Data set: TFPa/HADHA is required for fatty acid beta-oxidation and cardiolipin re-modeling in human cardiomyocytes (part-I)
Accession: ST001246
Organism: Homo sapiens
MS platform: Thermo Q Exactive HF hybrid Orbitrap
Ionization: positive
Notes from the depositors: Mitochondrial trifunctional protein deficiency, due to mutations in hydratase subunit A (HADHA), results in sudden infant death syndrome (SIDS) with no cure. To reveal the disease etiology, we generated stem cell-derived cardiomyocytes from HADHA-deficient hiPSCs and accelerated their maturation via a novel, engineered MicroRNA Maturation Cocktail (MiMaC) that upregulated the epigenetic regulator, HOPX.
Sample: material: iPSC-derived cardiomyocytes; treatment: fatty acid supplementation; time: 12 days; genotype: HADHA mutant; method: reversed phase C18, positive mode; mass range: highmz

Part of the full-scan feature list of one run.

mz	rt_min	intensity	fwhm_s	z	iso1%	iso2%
1809.5860	10.57	5.6e5	6	1	125	79
1862.6204	10.57	5.3e5	5	1	68	27
1900.5167	10.57	1.3e5	6	1	66	39
1873.4961	10.57	1.2e5	6	1	81	-
1924.5315	10.57	7.3e4	6	1	177	-
1731.5369	10.57	6.8e4	4	1	114	81
1882.5440	10.57	4.4e4	6	1	118	91
1894.5936	10.58	6.2e5	8	-	-	-
1802.5413	10.58	1.2e5	8	-	-	-
1804.5491	10.58	9.5e4	8	1	55	-
1760.5695	10.58	6.8e4	4	1	38	-
1787.5926	10.58	4.9e4	4	-	-	-
1757.5550	10.59	1.8e5	5	-	-	-
1887.6329	10.59	1.5e5	8	1	131	91
1896.6007	10.59	1.1e5	8	-	-	-
1986.4957	10.59	4.3e4	6	1	55	-
1918.6023	10.63	2.4e5	6	1	136	86
1849.5728	10.63	8.1e4	4	-	-	-
1944.6199	10.63	6.1e4	4	1	126	70
1913.6484	10.63	4.4e4	6	1	126	94
1895.5976	10.63	2.8e5	7	-	-	-
1890.6323	10.63	4.7e4	5	-	-	-
1850.5775	10.64	5.9e4	3	-	-	-
1848.5644	10.65	6.1e4	3	-	-	-
1985.4935	10.65	4.5e4	9	-	-	-
1828.5583	10.65	6.9e4	10	1	148	85
1838.6145	10.66	2.3e5	5	-	-	-
1796.5320	10.66	2.0e5	3	1	122	90
1822.5456	10.66	1.5e5	3	1	133	81
1770.5156	10.66	1.4e5	2	1	123	-
1744.4985	10.66	4.9e4	2	1	123	-
1854.5692	10.66	4.3e4	5	1	93	-
1712.4848	10.67	3.4e5	2	1	148	-
1707.5413	10.67	1.3e5	3	1	135	-
1774.5379	10.67	6.4e4	3	-	-	-
1668.4634	10.67	4.2e4	2	1	92	-
1733.5548	10.68	6.1e5	2	1	129	-
1746.5217	10.68	1.8e5	6	1	125	71
1694.4852	10.68	1.6e5	2	1	114	97
1823.4877	10.68	1.1e5	2	1	96	-
1752.5222	10.68	6.6e4	3	1	131	-
1875.5044	10.68	5.9e4	3	1	109	85
1726.5078	10.68	4.6e4	4	1	150	71
1781.5019	10.68	4.5e4	2	-	-	-
1636.4609	10.69	4.6e5	3	1	126	72
1631.5067	10.69	3.6e5	4	1	111	66
1720.5030	10.69	2.7e5	3	1	115	85
1779.5394	10.69	8.8e4	4	-	-	-
1704.4652	10.69	8.5e4	4	1	113	78
1848.4932	10.69	7.6e4	2	1	173	-
1661.5361	10.70	2.4e5	4	-	-	-
1480.3264	10.70	1.5e5	4	-	-	-
1772.4689	10.70	1.1e5	3	1	111	-
1775.4652	10.70	1.1e5	4	-	-	-
1509.3475	10.70	6.7e4	5	-	-	-
1750.4522	10.70	4.7e4	2	-	-	-
1698.5086	10.71	6.5e4	5	-	-	-
1812.6042	10.72	4.3e5	6	-	-	-
1506.3399	10.72	3.0e5	5	1	101	64
1693.5124	10.72	1.8e5	4	-	-	-
1481.3282	10.72	1.7e5	5	1	52	19
1756.4956	10.72	1.5e5	6	-	-	-
1758.4995	10.72	1.3e5	4	-	-	-
1776.4690	10.72	7.0e4	3	-	-	-
1276.1916	10.73	8.4e4	4	1	116	-
1532.3565	10.74	2.2e5	6	1	125	63
1325.1928	10.74	1.9e5	6	1	50	14
1302.2064	10.74	1.8e5	4	1	91	45
1798.4696	10.74	1.3e5	6	1	175	-
1802.4886	10.74	9.7e4	4	1	81	-
1267.2015	10.74	6.0e4	4	1	98	-
1757.4967	10.74	1.7e5	6	-	-	-
1730.4827	10.74	1.4e5	5	1	118	-
1741.8083	10.74	9.7e4	5	-	-	-
1784.5177	10.76	1.0e5	6	-	-	-
1299.1755	10.76	7.4e4	5	-	-	-
1801.4824	10.76	1.1e5	5	-	-	-
1345.2491	10.76	9.4e4	3	1	118	73
1499.4103	10.77	3.0e5	3	1	99	90
1824.4931	10.77	2.0e5	4	1	169	-
1324.1871	10.77	1.6e5	6	-	-	-
1558.3713	10.77	1.3e5	3	1	106	59
1810.5290	10.77	8.6e4	3	-	-	-
1298.1719	10.77	7.9e4	5	-	-	-
1890.6516	10.77	5.6e4	8	-	-	-
1365.4219	10.77	5.4e4	1	-	-	-
1782.5080	10.77	1.3e5	8	1	122	-
1855.5259	10.77	6.1e4	2	-	-	-
1720.5347	10.77	5.5e4	2	-	-	-
1468.0062	10.77	4.8e4	2	-	-	-
1455.0113	10.77	4.8e4	11	-	-	-
1505.4020	10.77	4.3e4	3	-	-	-
1850.5112	10.79	2.1e5	3	1	121	-
1498.4097	10.79	2.1e5	2	-	-	-
1767.7600	10.79	1.3e5	2	-	-	-
1808.5220	10.79	1.2e5	6	1	105	-
1876.5218	10.79	9.3e4	6	1	152	-
1834.5304	10.79	8.0e4	4	1	116	84
1861.5575	10.79	5.7e4	9	-	-	-
1504.4054	10.79	5.6e4	2	-	-	-
